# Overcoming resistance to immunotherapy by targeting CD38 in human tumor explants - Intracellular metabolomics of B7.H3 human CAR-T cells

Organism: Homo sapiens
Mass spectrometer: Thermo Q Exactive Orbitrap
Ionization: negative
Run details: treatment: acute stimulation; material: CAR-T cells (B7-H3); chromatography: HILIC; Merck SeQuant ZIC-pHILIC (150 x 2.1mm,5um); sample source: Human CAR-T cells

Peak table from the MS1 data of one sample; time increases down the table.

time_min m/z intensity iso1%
16.13 100.985 8.9e5 -
16.21 100.985 8.8e5 -
16.23 135.945 7.7e5 -
16.23 96.977 5.2e5 -
16.25 170.997 3.4e5 -
16.27 411.089 3.0e5 -
16.29 100.985 8.8e5 -
16.31 95.980 7.9e5 -
16.33 94.993 4.9e5 -
16.37 314.886 2.9e5 -
16.41 208.934 8.6e5 -
16.41 292.891 5.8e5 -
16.41 96.977 5.6e5 -
16.41 286.911 5.3e5 -
16.41 210.931 3.8e5 -
16.41 288.908 2.4e5 -
16.53 250.947 4.0e5 -
16.59 154.959 2.6e5 -
16.65 100.985 1.0e6 -
16.65 135.945 6.2e5 -
16.65 96.977 5.4e5 -
16.65 320.895 3.8e5 -
16.77 94.993 5.1e5 -
17.01 122.967 3.0e5 -
17.03 94.993 5.6e5 -
17.21 172.970 4.0e5 -
17.23 94.993 6.0e5 -
17.23 313.930 3.7e5 -
17.31 354.878 1.9e5 -
17.41 254.918 2.2e5 -
17.41 360.888 1.5e5 -
17.45 376.860 2.0e5 -
17.45 116.959 1.8e5 -
17.47 310.877 3.2e5 -
17.49 96.977 4.8e5 -
17.51 350.870 3.4e5 -
17.51 281.150 2.2e5 -
17.53 95.980 7.1e5 -
17.53 163.072 4.7e5 -
17.55 96.970 5.4e5 -
17.56 640.780 1.7e5 -
17.58 169.098 2.2e5 -
17.58 194.952 1.8e5 -
17.58 746.747 1.8e5 -
17.58 693.764 1.6e5 -
17.60 134.985 2.0e5 -
17.62 91.022 5.8e5 -
17.62 96.977 5.2e5 -
17.62 204.913 2.9e5 -
17.64 803.070 3.9e5 -
17.64 825.061 3.4e5 -
17.66 825.396 1.6e5 -
17.68 200.957 3.9e5 -
17.70 115.076 3.1e5 -
17.70 408.854 2.8e5 -
17.70 168.973 2.2e5 -
17.70 118.009 1.8e5 -
17.70 84.990 1.7e5 -
17.72 375.869 1.8e5 -
17.74 122.963 4.0e5 -
17.76 180.926 6.6e5 -
17.76 360.892 4.5e5 -
17.76 456.834 3.1e5 -
17.78 754.419 8.7e5 -
17.78 944.358 8.4e5 -
17.78 386.880 5.1e5 -
17.78 803.404 4.4e5 -
17.78 392.854 4.3e5 -
17.78 73.977 4.0e5 -
17.78 100.989 3.1e5 -
17.78 93.034 2.5e5 -
17.80 378.885 1.5e6 -
17.80 633.795 1.5e6 -
17.80 508.834 1.4e6 -
17.80 580.812 1.0e6 -
17.80 825.060 1.0e6 100
17.80 866.719 8.8e5 -
17.80 294.885 8.7e5 -
17.80 91.639 7.8e5 -
17.80 789.740 7.6e5 93
17.80 402.883 6.7e5 -
17.80 387.878 6.3e5 -
17.80 895.704 6.3e5 -
17.80 246.897 5.9e5 -
17.80 838.727 5.8e5 -
17.80 163.015 5.4e5 -
17.80 643.796 5.2e5 -
17.80 817.399 5.0e5 -
17.80 919.700 4.8e5 -
17.80 229.023 4.1e5 -
17.80 228.956 2.8e5 -
17.80 248.894 2.2e5 -
17.81 944.023 1.4e6 -
17.81 204.970 9.1e5 -
17.81 270.942 8.4e5 -
17.81 931.358 8.4e5 229
17.81 335.397 8.2e5 -
17.81 315.401 7.0e5 -
17.81 102.990 6.5e5 -
17.81 376.906 5.1e5 -
17.81 367.857 5.0e5 -
17.81 373.884 4.4e5 -
17.81 186.972 4.3e5 -
17.81 759.760 3.9e5 -
17.81 87.973 2.8e5 -
17.81 187.959 2.7e5 -
17.83 825.228 1.4e6 -
17.83 760.755 1.3e6 -
17.83 190.954 1.3e6 -
17.83 256.926 1.2e6 -
17.83 548.827 1.2e6 -
17.83 838.395 1.1e6 -
17.83 296.918 1.1e6 -
17.83 683.776 9.4e5 -
17.83 420.863 8.7e5 -
17.83 356.903 8.5e5 -
17.83 590.814 8.1e5 -
17.83 768.085 6.0e5 -
17.83 323.904 5.9e5 -
17.83 655.290 5.5e5 -
17.83 76.198 4.9e5 -
17.83 73.978 4.8e5 -
17.83 70.312 4.8e5 -
17.83 845.394 4.3e5 -
17.83 82.085 4.3e5 -
17.83 70.312 4.3e5 -
17.83 205.965 4.0e5 -
17.83 230.947 3.7e5 -
17.83 100.219 3.5e5 -
17.83 87.974 2.7e5 -
17.85 277.924 1.3e6 -
17.85 389.876 1.1e6 -
17.85 749.763 1.1e6 -
17.85 156.955 1.1e6 -
17.85 362.890 1.1e6 -
17.85 898.208 1.0e6 62
17.85 719.096 9.6e5 71
17.85 754.754 9.6e5 -
17.85 82.975 9.4e5 -
17.85 860.383 8.4e5 95
17.85 91.637 8.4e5 -
17.85 527.328 7.4e5 74
17.85 354.892 6.1e5 -
17.85 416.898 6.0e5 -
17.85 266.928 5.9e5 -
17.85 468.855 5.5e5 -
17.85 896.039 5.4e5 -
17.85 76.200 4.6e5 -
17.85 103.413 4.5e5 -
17.85 449.860 4.1e5 -
17.85 82.973 3.0e5 -
17.85 220.918 2.5e5 -
17.87 878.211 1.3e6 79
17.87 966.013 9.9e5 -
17.87 767.751 9.1e5 -
17.87 931.192 8.5e5 -
17.87 944.692 8.4e5 -
17.87 100.001 7.2e5 -
17.87 780.758 7.2e5 -
17.87 314.918 7.2e5 -
17.87 237.931 6.8e5 -
17.87 855.728 6.8e5 -
17.87 310.934 6.2e5 -
17.87 697.106 5.9e5 -
17.87 648.118 5.6e5 -
17.87 684.110 5.1e5 -
17.87 254.928 5.0e5 -
17.87 352.862 4.9e5 -
17.87 372.893 4.7e5 -
17.87 82.087 4.3e5 -
17.87 180.970 4.2e5 -
17.87 478.856 4.1e5 -
17.87 830.737 4.0e5 -
17.87 142.982 3.4e5 -
17.87 378.902 3.3e5 -
17.87 91.740 3.2e5 -
17.87 183.983 3.0e5 -
17.87 83.725 2.9e5 -
17.89 979.344 1.2e6 -
17.89 873.714 1.1e6 -
17.89 343.896 1.0e6 -
17.89 454.350 9.9e5 -
17.89 692.783 8.5e5 -
17.89 852.721 7.7e5 -
17.89 228.946 6.8e5 -
17.89 653.793 5.3e5 -
17.89 242.944 4.3e5 -
17.89 165.973 4.2e5 -
17.89 103.411 4.0e5 -
17.89 228.913 3.5e5 -
17.89 182.923 2.4e5 -
17.91 400.895 1.4e6 -
17.91 803.071 1.3e6 -
17.91 313.917 1.0e6 -
17.91 813.737 9.2e5 -
17.91 400.889 9.1e5 -
17.91 384.875 6.5e5 -
17.91 705.773 6.0e5 -
17.91 646.787 4.1e5 -
17.91 85.751 3.4e5 -
